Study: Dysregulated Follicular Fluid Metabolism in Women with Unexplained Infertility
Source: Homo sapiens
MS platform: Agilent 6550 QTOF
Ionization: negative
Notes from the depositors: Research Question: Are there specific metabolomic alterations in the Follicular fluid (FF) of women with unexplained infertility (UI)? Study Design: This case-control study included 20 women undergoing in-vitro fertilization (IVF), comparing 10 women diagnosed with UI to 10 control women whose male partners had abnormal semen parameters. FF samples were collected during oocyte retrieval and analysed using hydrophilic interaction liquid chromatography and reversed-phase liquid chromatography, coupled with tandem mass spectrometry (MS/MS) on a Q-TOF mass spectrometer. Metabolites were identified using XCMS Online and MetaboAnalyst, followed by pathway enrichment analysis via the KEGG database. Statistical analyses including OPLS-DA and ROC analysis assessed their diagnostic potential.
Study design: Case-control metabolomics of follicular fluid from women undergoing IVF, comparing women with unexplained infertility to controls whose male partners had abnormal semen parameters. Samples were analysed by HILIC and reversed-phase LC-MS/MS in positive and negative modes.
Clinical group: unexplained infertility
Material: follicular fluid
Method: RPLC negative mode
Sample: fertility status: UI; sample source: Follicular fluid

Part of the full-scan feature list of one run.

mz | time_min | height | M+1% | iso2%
264.985 | 0.17 | 5.4e2 | - | -
176.914 | 0.19 | 5.9e2 | - | -
185.869 | 0.19 | 4.3e2 | - | -
220.981 | 0.22 | 5.2e2 | - | -
296.992 | 0.22 | 4.0e2 | - | -
165.829 | 0.25 | 3.8e2 | - | -
130.989 | 0.27 | 7.9e2 | - | -
157.856 | 0.27 | 7.7e2 | - | -
186.994 | 0.27 | 5.6e2 | - | -
232.924 | 0.31 | 1.1e3 | - | -
310.908 | 0.31 | 5.9e2 | - | -
230.981 | 0.31 | 5.8e2 | - | -
236.990 | 0.31 | 4.3e2 | - | -
180.854 | 0.31 | 4.2e2 | - | -
283.258 | 0.32 | 1.1e3 | - | -
194.903 | 0.32 | 6.1e2 | - | -
258.976 | 0.32 | 5.1e2 | - | -
208.981 | 0.34 | 5.2e2 | - | -
202.824 | 0.34 | 4.2e2 | - | -
258.763 | 0.34 | 4.0e2 | - | -
278.983 | 0.34 | 4.0e2 | - | -
231.002 | 0.34 | 3.4e2 | - | -
356.914 | 0.36 | 4.6e2 | - | -
224.994 | 0.36 | 4.5e2 | - | -
282.994 | 0.36 | 4.2e2 | - | -
246.997 | 0.36 | 3.8e2 | - | -
154.949 | 0.37 | 1.4e3 | - | -
196.940 | 0.37 | 6.5e2 | - | -
173.838 | 0.37 | 5.1e2 | - | -
238.989 | 0.37 | 4.4e2 | - | -
248.919 | 0.37 | 3.6e2 | - | -
136.860 | 0.37 | 3.5e2 | - | -
276.987 | 0.39 | 5.8e2 | - | -
202.799 | 0.39 | 5.4e2 | - | -
202.991 | 0.39 | 4.8e2 | - | -
358.990 | 0.39 | 4.2e2 | - | -
137.020 | 0.39 | 3.8e2 | - | -
298.902 | 0.39 | 3.6e2 | - | -
206.818 | 0.39 | 3.4e2 | - | -
121.027 | 0.41 | 5.6e2 | - | -
222.920 | 0.41 | 4.9e2 | - | -
252.897 | 0.41 | 4.7e2 | - | -
240.990 | 0.41 | 4.5e2 | - | -
190.886 | 0.41 | 4.5e2 | - | -
304.989 | 0.41 | 4.1e2 | - | -
358.984 | 0.41 | 3.3e2 | - | -
210.944 | 0.42 | 6.8e2 | - | -
315.829 | 0.42 | 5.2e2 | - | -
360.983 | 0.42 | 2.7e2 | - | -
148.947 | 0.46 | 4.2e2 | - | -
288.871 | 0.46 | 3.9e2 | - | -
261.808 | 0.46 | 3.8e2 | - | -
296.992 | 0.46 | 3.8e2 | - | -
267.844 | 0.46 | 2.6e2 | - | -
180.986 | 0.50 | 8.6e2 | - | -
266.982 | 0.50 | 6.2e2 | - | -
348.880 | 0.50 | 5.8e2 | - | -
186.871 | 0.50 | 5.6e2 | - | -
229.869 | 0.50 | 4.8e2 | - | -
286.991 | 0.50 | 4.4e2 | - | -
317.825 | 0.50 | 3.1e2 | - | -
254.765 | 0.53 | 5.7e2 | - | -
332.912 | 0.53 | 5.5e2 | - | -
115.918 | 0.53 | 5.1e2 | - | -
274.990 | 0.53 | 5.0e2 | - | -
214.918 | 0.53 | 4.8e2 | - | -
230.901 | 0.53 | 4.8e2 | - | -
178.988 | 0.53 | 4.7e2 | - | -
408.893 | 0.53 | 3.9e2 | - | -
174.997 | 0.53 | 2.9e2 | - | -
248.991 | 0.55 | 5.9e2 | - | -
312.903 | 0.55 | 5.4e2 | - | -
182.984 | 0.55 | 4.1e2 | - | -
191.813 | 0.55 | 3.6e2 | - | -
132.987 | 0.55 | 3.4e2 | - | -
132.918 | 0.56 | 9.0e2 | - | -
210.927 | 0.56 | 8.0e2 | - | -
192.882 | 0.56 | 7.3e2 | - | -
194.925 | 0.56 | 6.0e2 | - | -
252.894 | 0.56 | 4.7e2 | - | -
144.990 | 0.56 | 3.9e2 | - | -
268.907 | 0.58 | 7.1e2 | - | -
296.946 | 0.58 | 5.9e2 | - | -
286.874 | 0.58 | 4.9e2 | - | -
212.993 | 0.58 | 4.5e2 | - | -
302.980 | 0.58 | 4.1e2 | - | -
282.996 | 0.58 | 4.0e2 | - | -
144.943 | 0.58 | 3.7e2 | - | -
334.987 | 0.58 | 3.2e2 | - | -
158.949 | 0.60 | 7.2e2 | - | -
252.938 | 0.60 | 7.2e2 | - | -
160.909 | 0.60 | 5.6e2 | - | -
152.854 | 0.60 | 4.1e2 | - | -
270.792 | 0.60 | 4.0e2 | - | -
112.920 | 0.60 | 3.7e2 | - | -
240.986 | 0.60 | 3.0e2 | - | -
338.999 | 0.60 | 2.7e2 | - | -
210.945 | 0.63 | 7.1e2 | - | -
157.904 | 0.63 | 6.8e2 | - | -
331.915 | 0.63 | 6.7e2 | - | -
218.985 | 0.63 | 5.6e2 | - | -
220.977 | 0.63 | 4.8e2 | - | -
202.914 | 0.63 | 4.8e2 | - | -
176.995 | 0.63 | 3.6e2 | - | -
154.945 | 0.67 | 1.2e3 | - | -
196.940 | 0.67 | 6.0e2 | - | -
212.890 | 0.67 | 5.3e2 | - | -
284.992 | 0.67 | 5.1e2 | - | -
186.993 | 0.67 | 5.0e2 | - | -
350.982 | 0.67 | 4.3e2 | - | -
278.937 | 0.69 | 5.4e2 | - | -
280.981 | 0.69 | 5.0e2 | - | -
326.987 | 0.69 | 4.7e2 | - | -
291.002 | 0.69 | 4.4e2 | - | -
324.988 | 0.69 | 4.1e2 | - | -
170.882 | 0.70 | 3.9e2 | - | -
212.965 | 0.70 | 3.4e2 | - | -
322.993 | 0.70 | 3.1e2 | - | -
173.837 | 0.70 | 2.8e2 | - | -
228.957 | 0.72 | 6.2e2 | - | -
142.989 | 0.72 | 5.0e2 | - | -
224.993 | 0.72 | 4.1e2 | - | -
240.991 | 0.72 | 3.6e2 | - | -
316.995 | 0.72 | 2.9e2 | - | -
220.923 | 0.74 | 1.0e3 | - | -
204.983 | 0.74 | 7.2e2 | - | -
185.873 | 0.74 | 5.5e2 | - | -
171.016 | 0.74 | 5.2e2 | - | -
152.993 | 0.74 | 3.4e2 | - | -
210.895 | 0.75 | 9.9e2 | - | -
264.986 | 0.75 | 6.2e2 | - | -
265.845 | 0.75 | 5.4e2 | - | -
312.989 | 0.75 | 3.9e2 | - | -
202.798 | 0.77 | 7.7e2 | - | -
324.985 | 0.77 | 4.2e2 | - | -
334.991 | 0.77 | 3.7e2 | - | -
198.996 | 0.77 | 3.4e2 | - | -
266.981 | 0.79 | 5.8e2 | - | -
248.918 | 0.79 | 4.6e2 | - | -
114.929 | 0.80 | 6.1e2 | - | -
218.981 | 0.80 | 4.4e2 | - | -
154.944 | 0.84 | 1.1e3 | - | -
208.902 | 0.84 | 6.7e2 | - | -
274.987 | 0.84 | 6.3e2 | - | -
214.922 | 0.84 | 6.3e2 | - | -
348.883 | 0.84 | 6.0e2 | - | -
121.026 | 0.84 | 3.6e2 | - | -
373.003 | 0.84 | 3.4e2 | - | -
220.843 | 0.85 | 1.0e3 | - | -
282.979 | 0.85 | 5.0e2 | - | -
194.925 | 0.85 | 5.0e2 | - | -
232.982 | 0.85 | 4.7e2 | - | -
148.946 | 0.85 | 3.3e2 | - | -
288.869 | 0.85 | 3.1e2 | - | -
176.833 | 0.87 | 6.3e2 | - | -
266.796 | 0.87 | 6.1e2 | - | -
306.993 | 0.87 | 5.4e2 | - | -
176.914 | 0.87 | 4.0e2 | - | -
230.983 | 0.89 | 7.8e2 | - | -
254.935 | 0.89 | 6.6e2 | - | -
312.905 | 0.89 | 5.4e2 | - | -
190.888 | 0.89 | 4.4e2 | - | -
257.919 | 0.89 | 3.2e2 | - | -
170.984 | 0.90 | 8.0e2 | - | -
372.926 | 0.90 | 6.0e2 | - | -
254.985 | 0.90 | 6.0e2 | - | -
192.883 | 0.90 | 5.6e2 | - | -
182.985 | 0.90 | 5.4e2 | - | -
356.913 | 0.90 | 5.3e2 | - | -
194.903 | 0.90 | 4.9e2 | - | -
280.978 | 0.90 | 4.4e2 | - | -
244.980 | 0.90 | 4.4e2 | - | -
206.819 | 0.90 | 3.2e2 | - | -
207.001 | 0.90 | 3.2e2 | - | -
356.991 | 0.90 | 3.1e2 | - | -
180.985 | 0.92 | 9.4e2 | - | -
208.898 | 0.92 | 7.3e2 | - | -
252.986 | 0.92 | 4.9e2 | - | -
226.990 | 0.92 | 4.6e2 | - | -
278.937 | 0.92 | 4.1e2 | - | -
200.996 | 0.92 | 3.5e2 | - | -
259.918 | 0.92 | 3.0e2 | - | -
216.984 | 0.94 | 5.3e2 | - | -
127.000 | 0.94 | 4.6e2 | - | -
308.994 | 0.94 | 4.3e2 | - | -
212.993 | 0.94 | 3.9e2 | - | -
317.826 | 0.94 | 3.1e2 | - | -
248.991 | 0.95 | 3.9e2 | - | -
179.837 | 0.99 | 7.9e2 | - | -
161.839 | 1.03 | 3.8e3 | - | -
131.886 | 1.03 | 2.7e3 | - | -
163.836 | 1.03 | 2.4e3 | - | -
212.835 | 1.09 | 5.1e3 | - | -
539.133 | 1.09 | 2.0e3 | - | -
322.109 | 1.09 | 9.3e2 | - | -
212.950 | 1.15 | 5.1e3 | - | -
102.954 | 1.15 | 4.9e3 | - | -
230.896 | 1.15 | 3.4e3 | - | -
268.984 | 1.15 | 3.4e3 | - | -
152.975 | 1.15 | 1.9e3 | - | -
340.117 | 1.15 | 1.4e3 | - | -
160.911 | 1.15 | 1.4e3 | - | -
214.947 | 1.15 | 1.4e3 | - | -
290.082 | 1.22 | 5.2e3 | - | -
361.083 | 1.22 | 5.1e3 | - | -
339.088 | 1.22 | 4.1e3 | - | -
114.999 | 1.22 | 4.0e3 | - | -
181.068 | 1.22 | 3.9e3 | - | -
135.026 | 1.22 | 2.7e3 | - | -
226.974 | 1.22 | 2.6e3 | - | -
348.040 | 1.22 | 2.4e3 | - | -
105.017 | 1.22 | 2.1e3 | - | -
267.992 | 1.22 | 1.9e3 | - | -
349.076 | 1.22 | 1.8e3 | - | -
192.985 | 1.22 | 1.8e3 | - | -
161.041 | 1.22 | 1.4e3 | - | -
219.041 | 1.22 | 1.0e3 | - | -
134.862 | 1.29 | 3.2e3 | - | -
169.010 | 1.29 | 3.1e3 | - | -
132.865 | 1.29 | 2.9e3 | - | -
137.022 | 1.29 | 2.0e3 | - | -
172.988 | 1.29 | 1.9e3 | - | -
293.118 | 1.29 | 1.7e3 | - | -
198.921 | 1.29 | 8.7e2 | - | -
273.822 | 1.34 | 4.0e3 | - | -
275.819 | 1.34 | 3.2e3 | - | -
171.007 | 1.34 | 1.9e3 | - | -
415.118 | 1.34 | 1.9e3 | - | -
325.088 | 1.34 | 1.6e3 | - | -
321.010 | 1.34 | 1.6e3 | - | -
393.134 | 1.34 | 1.5e3 | - | -
121.026 | 1.34 | 1.3e3 | - | -
348.983 | 1.34 | 1.2e3 | - | -
350.094 | 1.34 | 1.2e3 | - | -
322.995 | 1.34 | 1.0e3 | - | -
371.095 | 1.34 | 9.9e2 | - | -
130.083 | 1.38 | 3.8e3 | - | -
447.155 | 1.38 | 2.8e3 | - | -
203.078 | 1.38 | 2.3e3 | - | -
188.089 | 1.38 | 1.7e3 | - | -
119.046 | 1.38 | 1.5e3 | - | -
107.047 | 1.38 | 1.3e3 | - | -
181.833 | 1.38 | 8.8e2 | - | -
312.877 | 1.38 | 6.8e2 | - | -
282.979 | 1.38 | 6.2e2 | - | -
303.046 | 1.43 | 3.3e3 | 25 | 29
429.132 | 1.43 | 2.4e3 | 31 | -
114.053 | 1.43 | 1.5e3 | - | -
273.967 | 1.43 | 1.4e3 | - | -
116.034 | 1.43 | 1.1e3 | - | -
482.148 | 1.43 | 9.7e2 | - | -
275.965 | 1.43 | 9.7e2 | - | -
202.103 | 1.43 | 9.6e2 | - | -
358.984 | 1.43 | 9.0e2 | - | -
441.177 | 1.43 | 7.6e2 | - | -
223.951 | 1.43 | 6.6e2 | - | -
179.052 | 1.47 | 4.4e3 | - | -
187.093 | 1.47 | 4.3e3 | - | -
178.047 | 1.47 | 1.6e3 | - | -
263.081 | 1.47 | 1.5e3 | - | -
242.982 | 1.47 | 1.4e3 | - | -
144.042 | 1.47 | 7.9e2 | - | -
208.094 | 1.47 | 7.4e2 | - | -
161.021 | 1.47 | 7.3e2 | - | -
404.122 | 1.47 | 6.8e2 | - | -
103.917 | 1.47 | 6.3e2 | - | -
208.981 | 1.47 | 6.2e2 | - | -
109.025 | 1.47 | 4.7e2 | - | -
144.988 | 1.47 | 3.9e2 | - | -
425.187 | 1.49 | 3.2e3 | - | -
179.837 | 1.49 | 1.3e3 | - | -
354.994 | 1.49 | 1.2e3 | - | -
230.984 | 1.49 | 1.0e3 | - | -
151.037 | 1.49 | 8.8e2 | - | -
209.075 | 1.49 | 8.2e2 | - | -
176.067 | 1.49 | 8.0e2 | - | -
579.165 | 1.49 | 7.9e2 | - | -
182.949 | 1.49 | 7.8e2 | - | -
143.864 | 1.49 | 7.1e2 | - | -
198.995 | 1.49 | 6.0e2 | - | -
376.978 | 1.49 | 5.1e2 | - | -
392.985 | 1.49 | 4.8e2 | - | -
149.057 | 1.49 | 4.0e2 | - | -
427.183 | 1.52 | 1.3e3 | - | -
435.217 | 1.52 | 1.3e3 | - | -
333.105 | 1.52 | 1.1e3 | - | -
585.174 | 1.52 | 7.7e2 | - | -
146.078 | 1.52 | 7.2e2 | - | -
162.016 | 1.52 | 7.1e2 | - | -
224.989 | 1.52 | 6.9e2 | - | -
193.048 | 1.52 | 6.7e2 | - | -
142.048 | 1.52 | 6.1e2 | - | -
306.997 | 1.52 | 5.7e2 | - | -
391.071 | 1.52 | 5.7e2 | - | -
171.097 | 1.52 | 4.4e2 | - | -
185.871 | 1.56 | 1.1e3 | - | -
186.869 | 1.56 | 9.2e2 | - | -
187.869 | 1.56 | 8.4e2 | - | -
191.017 | 1.56 | 7.9e2 | - | -
263.847 | 1.56 | 7.8e2 | - | -
220.982 | 1.56 | 7.6e2 | - | -
224.993 | 1.56 | 7.5e2 | - | -
232.928 | 1.56 | 6.7e2 | - | -
127.867 | 1.56 | 6.7e2 | - | -
209.830 | 1.56 | 5.6e2 | - | -
296.992 | 1.56 | 5.6e2 | - | -
635.081 | 1.56 | 5.4e2 | - | -
221.114 | 1.56 | 5.2e2 | - | -
356.917 | 1.56 | 3.0e2 | - | -
335.031 | 1.60 | 2.1e3 | - | -
177.841 | 1.60 | 1.0e3 | - | -
166.920 | 1.60 | 9.8e2 | - | -
186.866 | 1.60 | 7.8e2 | - | -
170.985 | 1.60 | 7.7e2 | - | -
218.985 | 1.60 | 7.2e2 | - | -
248.992 | 1.60 | 7.1e2 | - | -
243.118 | 1.60 | 7.0e2 | - | -
265.846 | 1.60 | 6.6e2 | - | -
308.991 | 1.60 | 5.4e2 | - | -
368.992 | 1.60 | 5.3e2 | - | -
367.000 | 1.60 | 5.1e2 | - | -
254.982 | 1.63 | 9.3e2 | - | -
292.980 | 1.63 | 8.9e2 | - | -
141.866 | 1.63 | 8.6e2 | - | -
213.960 | 1.63 | 6.2e2 | - | -
314.981 | 1.63 | 6.2e2 | - | -
142.989 | 1.63 | 5.5e2 | - | -
288.096 | 1.63 | 5.4e2 | - | -
350.986 | 1.63 | 4.8e2 | - | -
214.922 | 1.63 | 4.5e2 | - | -
154.946 | 1.65 | 1.2e3 | - | -
177.840 | 1.65 | 8.6e2 | - | -
318.977 | 1.65 | 4.8e2 | - | -
194.984 | 1.65 | 4.5e2 | - | -
567.243 | 1.65 | 4.2e2 | - | -
188.851 | 1.65 | 3.5e2 | - | -
335.035 | 1.67 | 2.0e3 | 25 | -
204.985 | 1.67 | 9.3e2 | - | -
159.853 | 1.67 | 7.5e2 | - | -
258.978 | 1.67 | 6.9e2 | - | -
228.958 | 1.67 | 6.5e2 | - | -
571.245 | 1.67 | 5.6e2 | - | -
165.834 | 1.68 | 6.8e2 | - | -
126.900 | 1.68 | 5.6e2 | - | -
202.991 | 1.68 | 4.0e2 | - | -
306.933 | 1.68 | 3.7e2 | - | -
232.924 | 1.70 | 8.8e2 | - | -
190.889 | 1.70 | 5.9e2 | - | -
280.935 | 1.70 | 5.8e2 | - | -
201.110 | 1.70 | 4.9e2 | - | -
202.824 | 1.70 | 4.0e2 | - | -
286.875 | 1.70 | 3.5e2 | - | -
310.991 | 1.70 | 3.2e2 | - | -
270.904 | 1.74 | 7.7e2 | - | -
246.922 | 1.74 | 6.9e2 | - | -
206.857 | 1.74 | 6.6e2 | - | -
236.905 | 1.74 | 5.8e2 | - | -
262.988 | 1.74 | 5.6e2 | - | -
127.001 | 1.74 | 5.0e2 | - | -
340.995 | 1.74 | 4.4e2 | - | -
215.864 | 1.74 | 3.1e2 | - | -
266.796 | 1.75 | 7.1e2 | - | -
202.958 | 1.75 | 4.0e2 | - | -
172.876 | 1.77 | 1.2e3 | - | -
176.897 | 1.77 | 9.8e2 | - | -
186.861 | 1.77 | 6.6e2 | - | -
248.993 | 1.77 | 6.0e2 | - | -
228.987 | 1.77 | 5.7e2 | - | -
304.986 | 1.77 | 5.5e2 | - | -
137.019 | 1.77 | 5.2e2 | - | -
154.914 | 1.80 | 2.8e3 | - | -
236.852 | 1.80 | 7.7e2 | - | -
204.821 | 1.80 | 6.3e2 | - | -
373.003 | 1.80 | 4.7e2 | - | -
378.999 | 1.80 | 4.4e2 | - | -
254.853 | 1.80 | 3.3e2 | - | -
252.937 | 1.80 | 3.3e2 | - | -
154.947 | 1.82 | 1.2e3 | - | -
174.047 | 1.82 | 7.0e2 | - | -
338.996 | 1.82 | 4.6e2 | - | -
146.022 | 1.82 | 4.6e2 | - | -
352.989 | 1.82 | 3.8e2 | - | -
292.816 | 1.82 | 3.5e2 | - | -
170.880 | 1.84 | 3.5e3 | - | -
228.838 | 1.84 | 1.3e3 | - | -
186.870 | 1.84 | 9.4e2 | - | -
178.975 | 1.84 | 7.8e2 | - | -
315.828 | 1.84 | 7.0e2 | - | -
152.974 | 1.84 | 6.2e2 | - | -
216.908 | 1.84 | 5.6e2 | - | -
260.993 | 1.84 | 5.5e2 | - | -
212.890 | 1.84 | 4.8e2 | - | -
190.987 | 1.84 | 3.5e2 | - | -
270.980 | 1.84 | 2.9e2 | - | -
230.836 | 1.85 | 8.4e2 | - | -
234.855 | 1.85 | 8.3e2 | - | -
306.993 | 1.85 | 5.1e2 | - | -
296.903 | 1.85 | 5.1e2 | - | -
194.924 | 1.85 | 5.0e2 | - | -
212.993 | 1.85 | 3.4e2 | - | -
